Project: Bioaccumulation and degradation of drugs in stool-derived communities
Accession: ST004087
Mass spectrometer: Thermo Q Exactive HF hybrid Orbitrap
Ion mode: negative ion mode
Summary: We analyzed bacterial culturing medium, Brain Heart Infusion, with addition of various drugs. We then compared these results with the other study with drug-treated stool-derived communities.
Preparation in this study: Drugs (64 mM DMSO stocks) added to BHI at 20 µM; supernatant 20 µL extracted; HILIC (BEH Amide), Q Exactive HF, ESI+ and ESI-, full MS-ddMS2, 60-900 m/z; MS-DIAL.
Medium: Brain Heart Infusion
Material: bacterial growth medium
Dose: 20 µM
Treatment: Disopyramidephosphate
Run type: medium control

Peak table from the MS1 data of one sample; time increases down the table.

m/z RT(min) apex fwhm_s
262.039 1.72 5.6e5 5
136.028 1.72 5.1e5 4
503.200 1.72 4.4e5 3
349.127 1.72 3.2e5 3
103.003 1.72 2.8e5 11
299.125 1.72 1.7e5 4
296.125 1.72 1.5e5 5
313.013 1.72 1.3e5 5
79.956 1.72 1.3e5 4
198.088 1.73 1.3e6 5
335.111 1.73 4.7e5 3
488.179 1.73 4.5e5 3
347.111 1.73 3.7e5 3
305.043 1.73 3.6e5 3
471.185 1.73 3.3e5 3
358.198 1.73 3.1e5 4
370.101 1.73 3.0e5 2
292.083 1.73 2.4e5 5
312.129 1.73 2.4e5 2
402.128 1.73 2.3e5 2
310.997 1.73 2.2e5 4
235.082 1.73 1.6e5 7
110.785 1.73 1.5e5 2
317.007 1.73 1.3e5 29
473.190 1.73 1.3e5 4
281.088 1.74 1.2e6 6
148.043 1.74 9.8e5 4
191.049 1.74 9.0e5 4
61.987 1.74 8.2e5 2
476.179 1.74 7.2e5 3
263.071 1.74 7.1e5 4
201.088 1.74 5.8e5 5
167.082 1.74 4.7e5 4
300.157 1.74 4.0e5 4
386.132 1.74 4.0e5 6
411.153 1.74 3.4e5 3
245.114 1.74 3.4e5 6
542.176 1.74 3.1e5 3
317.978 1.74 2.9e5 4
204.981 1.74 2.5e5 5
127.050 1.74 2.3e5 4
475.159 1.74 1.7e5 3
363.029 1.74 1.4e5 6
313.032 1.74 1.4e5 8
395.035 1.74 1.3e5 3
188.002 1.75 1.4e6 5
155.082 1.75 7.2e5 3
399.152 1.75 5.1e5 3
567.196 1.75 4.9e5 4
139.050 1.75 4.0e5 3
364.067 1.75 3.8e5 3
200.069 1.75 3.1e5 3
490.195 1.75 3.1e5 4
273.146 1.75 2.6e5 9
244.130 1.75 2.2e5 6
313.650 1.75 2.1e5 3
310.551 1.75 1.8e5 4
437.241 1.75 1.8e5 12
100.003 1.75 1.8e5 15
167.001 1.75 1.7e5 5
281.026 1.75 1.7e5 6
352.048 1.75 1.6e5 3
72.992 1.75 1.6e5 13
290.034 1.75 1.5e5 11
465.072 1.75 1.4e5 3
78.275 1.75 1.4e5 3
329.135 1.75 6.6e5 4
267.060 1.75 4.2e5 3
540.176 1.75 3.8e5 3
201.034 1.75 2.4e5 4
453.072 1.75 2.3e5 2
116.542 1.75 2.0e5 3
247.039 1.75 2.0e5 4
433.134 1.75 2.0e5 3
116.544 1.75 1.5e5 3
617.229 1.75 1.5e5 7
404.088 1.75 1.5e5 3
356.183 1.75 1.3e5 3
216.033 1.75 1.3e5 4
441.200 1.75 1.3e5 3
203.997 1.75 1.3e5 5
541.173 1.76 1.3e6 3
78.025 1.76 1.0e6 4
78.023 1.76 9.6e5 4
512.157 1.76 8.0e5 3
458.146 1.76 6.1e5 3
298.997 1.76 5.5e5 4
411.225 1.76 5.0e5 6
474.094 1.76 4.0e5 3
408.116 1.76 3.9e5 4
220.065 1.76 2.0e5 5
190.072 1.76 1.9e5 3
279.059 1.76 1.7e5 6
132.029 1.76 1.7e5 9
382.162 1.76 1.4e5 2
215.092 1.76 1.3e5 4
321.109 1.77 1.0e6 2
291.099 1.77 1.0e6 2
61.987 1.77 9.1e5 2
366.014 1.77 7.6e5 5
136.991 1.77 5.9e5 6
526.227 1.77 5.6e5 3
383.132 1.77 3.9e5 6
350.051 1.77 3.8e5 4
147.066 1.77 3.6e5 9
158.045 1.77 3.4e5 5
146.045 1.77 2.8e5 9
426.244 1.77 2.7e5 8
211.028 1.77 2.6e5 5
349.075 1.77 2.4e5 5
252.088 1.77 2.3e5 4
373.123 1.77 2.1e5 2
309.102 1.77 2.1e5 2
263.104 1.77 2.1e5 5
282.091 1.77 2.0e5 6
328.151 1.77 1.9e5 11
299.016 1.77 1.9e5 14
385.173 1.77 1.8e5 2
80.964 1.77 1.8e5 3
239.015 1.77 1.6e5 3
78.274 1.77 1.5e5 4
368.183 1.77 1.5e5 5
267.010 1.77 1.5e5 11
407.017 1.77 1.5e5 5
341.085 1.77 1.4e5 2
243.098 1.77 1.3e5 5
354.106 1.77 5.3e5 5
362.092 1.77 4.3e5 5
358.145 1.77 4.0e5 5
412.020 1.77 3.2e5 5
187.018 1.77 2.0e5 5
595.285 1.77 1.9e5 3
202.018 1.77 1.5e5 3
328.188 1.78 9.8e5 6
174.023 1.78 1.6e5 5
190.017 1.78 1.3e5 4
75.008 1.79 1.1e6 2
348.178 1.79 3.6e5 3
336.120 1.79 2.4e5 3
425.143 1.79 1.8e5 4
453.211 1.79 1.7e5 3
428.143 1.79 1.5e5 4
542.201 1.79 1.4e5 2
290.115 1.80 7.5e5 3
356.121 1.80 5.3e5 5
102.948 1.80 2.0e5 18
360.178 1.80 2.0e5 3
404.183 1.80 1.6e5 4
146.938 1.81 1.2e6 44
162.042 1.81 4.3e5 3
250.057 1.81 2.7e5 3
204.051 1.81 2.4e5 3
338.110 1.81 1.8e5 3
294.028 1.82 2.2e5 3
282.156 1.82 1.4e5 3
186.113 1.82 9.6e5 5
165.078 1.82 6.0e5 3
319.078 1.82 5.7e5 4
241.083 1.82 5.1e5 8
224.114 1.82 5.1e5 3
309.101 1.82 2.6e5 3
280.067 1.82 2.0e5 3
350.143 1.82 1.9e5 3
211.083 1.82 1.5e5 3
262.091 1.82 1.4e5 3
311.098 1.82 1.3e5 4
143.045 1.83 9.6e5 4
254.125 1.83 1.4e5 3
312.166 1.83 1.3e5 3
197.056 1.84 1.6e5 5
263.088 1.84 1.3e5 3
188.933 1.84 1.3e5 7
142.995 1.84 1.3e5 5
245.078 1.85 4.7e5 3
174.933 1.85 2.2e5 4
169.061 1.85 1.9e5 4
173.104 1.85 1.3e5 10
425.241 1.85 1.1e6 9
184.061 1.85 5.8e5 4
313.114 1.85 3.1e5 4
212.104 1.85 1.3e5 4
745.358 1.86 8.3e5 5
99.044 1.86 4.6e5 4
261.088 1.86 2.5e5 4
367.151 1.86 1.3e5 2
298.054 1.86 1.3e5 3
255.072 1.87 5.4e5 3
275.039 1.87 5.0e5 3
215.049 1.87 3.8e5 3
245.114 1.87 2.9e5 3
154.062 1.87 2.1e5 3
485.262 1.87 1.8e5 3
341.108 1.87 1.5e5 3
467.251 1.87 1.4e5 3
187.042 1.87 1.4e5 4
602.253 1.87 1.4e5 4
244.130 1.87 1.4e5 3
508.278 1.87 1.4e5 5
494.201 1.87 1.3e5 5
323.098 1.87 1.3e5 3
101.004 1.87 1.3e5 6
101.024 1.87 8.2e5 12
229.119 1.87 4.7e5 9
200.056 1.87 3.1e5 4
187.941 1.87 1.5e5 5
119.034 1.88 7.2e5 14
209.104 1.88 2.4e5 3
426.150 1.89 5.6e5 4
389.097 1.89 4.9e5 4
375.152 1.89 3.3e5 4
112.963 1.89 2.2e5 4
113.008 1.89 2.1e5 3
455.168 1.89 1.7e5 3
161.084 1.89 1.5e5 3
350.130 1.89 1.4e5 4
229.065 1.89 1.3e5 4
191.001 1.89 1.1e6 4
389.157 1.89 9.8e5 5
164.057 1.89 6.2e5 3
588.269 1.89 5.8e5 3
227.170 1.89 4.8e5 3
551.216 1.89 4.3e5 3
348.133 1.89 3.5e5 4
152.002 1.89 1.7e5 3
376.224 1.89 1.5e5 5
356.256 1.90 1.3e6 3
231.044 1.90 1.0e6 10
209.049 1.90 5.3e5 3
519.210 1.90 3.8e5 3
566.284 1.90 2.6e5 4
584.367 1.90 2.3e5 3
295.091 1.90 2.2e5 7
419.113 1.90 2.0e5 3
226.145 1.90 1.7e5 5
228.069 1.90 1.7e5 6
303.120 1.90 1.6e5 5
373.103 1.90 1.3e5 5
152.057 1.91 1.3e6 3
336.120 1.91 1.2e6 3
124.062 1.91 7.6e5 3
518.226 1.91 5.2e5 3
373.034 1.91 3.9e5 7
311.065 1.91 3.1e5 5
265.066 1.91 1.8e5 6
173.002 1.91 1.5e5 3
361.162 1.92 1.0e6 5
228.101 1.92 7.6e5 4
271.145 1.92 5.0e5 3
427.137 1.92 4.6e5 2
441.199 1.92 4.6e5 3
514.198 1.92 1.9e5 3
370.198 1.92 1.6e5 5
405.109 1.92 1.5e5 1
103.003 1.92 1.5e5 7
232.119 1.92 1.4e5 4
363.029 1.92 1.4e5 11
172.097 1.92 5.1e5 4
132.056 1.92 4.1e5 3
327.029 1.92 3.6e5 5
416.204 1.92 2.7e5 3
325.081 1.92 2.7e5 4
82.953 1.92 2.6e5 12
113.803 1.92 2.6e5 3
477.197 1.92 2.2e5 4
113.806 1.92 2.1e5 3
552.199 1.92 1.9e5 3
135.970 1.92 1.9e5 12
328.115 1.92 1.6e5 5
262.120 1.92 1.6e5 5
232.082 1.92 1.5e5 11
271.111 1.92 1.4e5 4
323.106 1.92 1.3e5 4
263.081 1.93 1.2e6 5
429.145 1.93 6.4e5 3
152.023 1.93 6.2e5 3
353.067 1.93 4.8e5 2
303.060 1.93 4.8e5 2
425.205 1.93 3.7e5 3
108.019 1.93 3.1e5 3
285.084 1.93 2.8e5 3
505.267 1.93 2.5e5 3
404.183 1.93 2.2e5 3
313.079 1.93 2.0e5 2
273.109 1.93 1.8e5 3
632.295 1.93 1.7e5 2
385.125 1.93 1.5e5 4
265.019 1.94 1.2e6 3
466.149 1.94 8.4e5 2
157.036 1.94 6.3e5 3
472.194 1.94 5.7e5 5
175.024 1.94 4.7e5 11
296.957 1.94 3.2e5 3
167.001 1.94 2.5e5 11
194.012 1.94 2.3e5 4
214.022 1.94 2.2e5 3
260.114 1.94 2.2e5 3
385.148 1.94 1.8e5 3
249.019 1.94 1.6e5 13
401.119 1.94 1.4e5 3
248.080 1.94 1.4e5 4
352.152 1.94 1.4e5 5
498.290 1.94 1.4e5 5
152.986 1.94 1.3e6 3
629.237 1.94 5.2e5 2
429.200 1.94 3.1e5 4
131.034 1.94 2.5e5 8
204.070 1.94 1.9e5 3
521.226 1.94 1.8e5 3
351.093 1.94 1.6e5 5
331.022 1.94 1.4e5 6
201.088 1.95 1.5e6 5
200.092 1.95 7.3e5 7
188.092 1.95 7.2e5 8
293.115 1.95 4.9e5 3
154.980 1.95 4.9e5 5
174.040 1.95 3.9e5 14
572.273 1.95 2.6e5 3
315.081 1.95 2.3e5 5
430.183 1.95 1.9e5 4
267.010 1.95 1.7e5 13
149.045 1.95 1.6e5 7
386.157 1.96 3.9e5 5
252.948 1.96 2.5e5 4
390.240 1.96 2.1e5 3
494.179 1.96 2.0e5 3
602.321 1.96 1.8e5 3
426.236 1.96 1.6e5 3
570.352 1.97 3.1e5 3
181.098 1.97 2.0e5 2
173.071 1.97 2.0e5 2
323.092 1.97 1.5e5 3
186.077 1.97 1.4e5 9
227.170 1.97 1.3e5 3
290.071 1.97 3.8e5 3
311.140 1.97 3.8e5 3
381.152 1.97 1.5e5 3
255.072 1.98 1.2e6 4
225.061 1.98 1.1e6 6
213.034 1.98 3.7e5 4
219.077 1.98 3.3e5 4
114.055 1.98 3.1e5 5
185.056 1.98 2.4e5 7
143.034 1.98 2.3e5 6
271.130 1.98 2.0e5 5
182.068 1.98 1.5e5 2
247.072 1.98 1.4e5 5
158.045 1.99 1.2e6 4
313.114 1.99 8.2e5 5
338.110 1.99 7.8e5 3
456.234 1.99 5.3e5 3
522.304 1.99 2.8e5 3
439.293 1.99 2.6e5 5
275.071 1.99 2.5e5 4
393.098 1.99 2.2e5 3
275.059 1.99 2.0e5 6
405.236 1.99 1.7e5 4
163.061 1.99 1.7e5 4
267.072 1.99 1.4e5 4
241.083 1.99 1.1e6 4
71.013 1.99 3.3e5 7
477.247 1.99 2.5e5 3
296.100 1.99 2.3e5 3
399.225 1.99 1.6e5 3
271.145 1.99 1.5e5 3
187.018 1.99 1.5e5 3
123.056 1.99 1.5e5 5
356.183 1.99 1.4e5 6
189.040 1.99 1.4e5 4
94.980 2.00 1.1e6 4
285.113 2.00 4.8e5 3
368.194 2.00 3.8e5 3
414.200 2.00 3.5e5 3
363.129 2.00 3.1e5 2
198.077 2.00 2.8e5 3
378.217 2.00 2.7e5 4
530.239 2.00 2.4e5 3
325.152 2.00 2.2e5 2
287.109 2.00 1.8e5 2
62.284 2.00 1.7e5 2
349.061 2.00 1.7e5 2
312.132 2.00 1.7e5 3
62.283 2.00 1.6e5 3
98.035 2.00 1.6e5 2
169.098 2.00 1.6e5 3
590.251 2.00 1.5e5 2
557.258 2.00 1.3e5 3
184.072 2.01 7.2e5 4
61.987 2.01 6.4e5 2
493.315 2.01 5.5e5 2
298.130 2.01 5.2e5 3
388.209 2.01 2.4e5 4
404.171 2.01 2.4e5 2
157.014 2.01 2.4e5 8
431.192 2.01 2.1e5 3
411.108 2.01 2.0e5 4
250.133 2.01 1.8e5 3
275.045 2.01 1.8e5 3
468.247 2.01 1.7e5 3
625.303 2.02 5.6e5 3
202.072 2.02 5.2e5 21
